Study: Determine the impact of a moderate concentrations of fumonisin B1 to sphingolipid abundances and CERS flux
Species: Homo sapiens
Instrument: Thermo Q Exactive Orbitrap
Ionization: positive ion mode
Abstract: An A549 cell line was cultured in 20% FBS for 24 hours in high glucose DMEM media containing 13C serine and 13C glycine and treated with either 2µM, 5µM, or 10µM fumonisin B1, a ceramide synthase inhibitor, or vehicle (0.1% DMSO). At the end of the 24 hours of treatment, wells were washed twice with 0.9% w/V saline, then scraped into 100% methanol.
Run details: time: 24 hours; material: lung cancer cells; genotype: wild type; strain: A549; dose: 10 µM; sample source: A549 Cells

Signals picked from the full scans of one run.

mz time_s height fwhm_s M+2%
947.881 931 3.1e6 21 -
1449.979 932 3.1e6 12 -
1445.024 934 6.6e6 10 42
1450.983 934 2.7e6 10 19
950.818 936 4.7e6 26 22
874.727 936 2.7e6 12 -
894.756 938 8.6e6 14 -
820.740 938 3.0e6 34 -
968.771 939 3.3e6 12 28
895.759 940 5.5e6 14 -
900.743 948 3.9e6 14 19
1471.040 950 2.7e6 12 44
850.787 956 2.1e7 23 18
924.802 956 5.0e6 17 -
855.742 956 3.3e6 22 17
1421.024 961 2.7e6 9 41
905.837 968 3.9e6 41 -
870.755 968 2.1e6 16 18
1128.317 969 9.7e6 6 108
994.787 972 3.4e6 12 -
904.834 972 6.1e6 42 -
920.771 972 5.9e6 30 19
370.355 974 2.5e6 13 -
714.619 975 1.5e7 12 15
369.352 975 7.9e6 13 -
1447.039 975 6.1e6 13 40
719.574 975 5.0e6 12 14
1451.994 977 2.9e6 13 42
976.834 979 2.1e6 35 -
813.771 983 3.0e7 13 16
818.726 983 4.5e6 12 -
540.504 984 3.0e6 13 -
919.850 991 9.1e6 17 20
846.755 991 2.1e6 47 -
1473.055 993 2.6e6 14 47
970.787 998 3.5e6 14 25
896.771 1000 3.2e6 18 -
647.647 1000 2.4e6 12 10
376.396 1000 3.8e6 13 4
652.603 1000 2.1e6 12 -
